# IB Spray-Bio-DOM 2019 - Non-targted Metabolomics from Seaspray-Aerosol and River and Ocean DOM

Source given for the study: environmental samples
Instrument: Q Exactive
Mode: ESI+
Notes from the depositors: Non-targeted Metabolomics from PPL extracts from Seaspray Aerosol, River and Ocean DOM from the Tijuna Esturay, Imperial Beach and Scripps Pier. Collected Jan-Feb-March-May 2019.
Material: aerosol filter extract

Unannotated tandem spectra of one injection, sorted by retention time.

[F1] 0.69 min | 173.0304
        mass    Abundance
     90.9033          334
     99.0033           91
    108.9138           43
    113.9637           30
    119.9509           24
    122.0193          533
    131.9299          239
    131.9507           21
    132.0036          131
    149.9406         1000
    149.9612           66
    150.0143          997
    167.9511          117
    167.9723           38
    173.0292           23

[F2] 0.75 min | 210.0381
        mass    Abundance
     84.9599          924
    102.9704          192
    120.9810           83
    145.9668           29
    163.9772           73
    169.0114          183
    181.9875           27
    186.9668           27
    187.0220         1000
    205.0328          141
    210.0381           36

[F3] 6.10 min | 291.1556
        mass    Abundance
     83.0497           47
     91.0542           55
     93.0701           64
    107.0493           56
    107.0858           74
    121.1019           43
    123.0816           48
    124.9848           49
    135.0811           53
    151.0754           58
    178.8681           52
    273.1122           75
    276.1572           45
    291.1567         1000

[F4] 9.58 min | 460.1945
        mass    Abundance
    337.1121           36
    373.1358          176
    391.1467         1000
    396.1517           52
    409.1572          166
    414.1629          235
    437.1772           23

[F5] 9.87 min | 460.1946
        mass    Abundance
    337.1163           36
    355.1271           24
    373.1363          375
    391.1466         1000
    396.1515           74
    409.1574          171
    414.1609          144
    437.1291           33

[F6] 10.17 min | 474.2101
        mass    Abundance
    351.1285           63
    369.1404           90
    387.1518          921
    392.1543           25
    405.1623         1000
    410.1677          153
    423.1724          150
    428.1778          171

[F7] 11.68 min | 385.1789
        mass    Abundance
     77.8902           41
     95.0855           81
    123.0420          116
    162.1281           59
    304.3105           74
    339.3445          142
    385.1800         1000

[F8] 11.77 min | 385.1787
        mass    Abundance
     95.0856           69
    107.8941           48
    123.0417          147
    137.0575           66
    237.1075           56
    242.1016           51
    255.1200           51
    304.3088           63
    322.1756           56
    345.0169           53
    385.1809         1000

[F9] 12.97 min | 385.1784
        mass    Abundance
     90.9768           69
    107.9670          480
    123.0421          184
    136.0135           35
    137.0577           55
    175.9543           99
    181.0833           46
    193.0008           43
    197.0282           34
    197.0787           54
    237.1090           65
    255.1203           48
    357.4403           36
    385.1799         1000

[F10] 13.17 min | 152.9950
        mass    Abundance
     79.9966           72
     88.0044          172
     88.9525          158
     89.0021         1000
     91.0085           22
     97.0096           60
     98.0074          372
    100.0144          261
    101.0113          111
    106.9630           35
    109.0198           29
    111.0203           80
    111.9684          785
    112.0180          542
    115.9642           58
    117.9596          239
    118.9676           45
    129.9790          354
    133.9747           30
    135.9702          153
    140.9755          103
    152.9950           89

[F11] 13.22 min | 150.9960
        mass    Abundance
     77.9990          193
     87.0042         1000
     96.0094           42
     99.0138           43
    110.0201          239
    113.9638          495
    131.9743          271

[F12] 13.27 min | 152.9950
        mass    Abundance
     79.9967           49
     88.0044           95
     88.9525          220
     89.0021          584
     97.0097           35
     98.0074          240
    100.0144          172
    101.0112           66
    106.9630           58
    109.0196           27
    111.0204           39
    111.9685         1000
    112.0181          265
    115.9642           28
    117.9597          129
    118.9676           31
    129.9791          483
    135.9702           81
    140.9756           57
    152.9951           91

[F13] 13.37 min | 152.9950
        mass    Abundance
     79.9968           31
     88.0044           79
     88.9525          224
     89.0021          474
     97.0096           42
     98.0074          246
    100.0146          134
    101.0112           57
    106.9631           49
    109.0196           33
    111.0204           25
    111.9685         1000
    112.0181          160
    115.9641           23
    117.9597          116
    118.9676           24
    129.9792          494
    135.9703           70
    140.9758           48
    152.9951           62

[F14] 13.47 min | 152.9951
        mass    Abundance
     79.9968           30
     88.0044           64
     88.9525          231
     89.0021          429
     95.0494           29
     97.0100           30
     98.0074          207
    100.0145          122
    101.0115           42
    106.9631           57
    107.0127           21
    107.0857           28
    111.9685         1000
    112.0181          112
    117.9597          108
    118.9679           25
    125.0600           21
    129.9792          544
    130.0169           27
    135.9703           58
    140.9760           39
    152.9952           53

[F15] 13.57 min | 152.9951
        mass    Abundance
     88.0044           49
     88.0233           24
     88.9525          236
     89.0021          330
     93.0702           31
     95.0493           43
     98.0074          186
    100.0144           92
    101.0114           38
    106.9632           51
    107.0857           40
    111.0442           49
    111.9685         1000
    112.0181           40
    117.9598           69
    125.0602           33
    129.9792          560
    130.0170           27
    135.0807           24
    135.9703           48
    140.9758           25
    152.9951           45
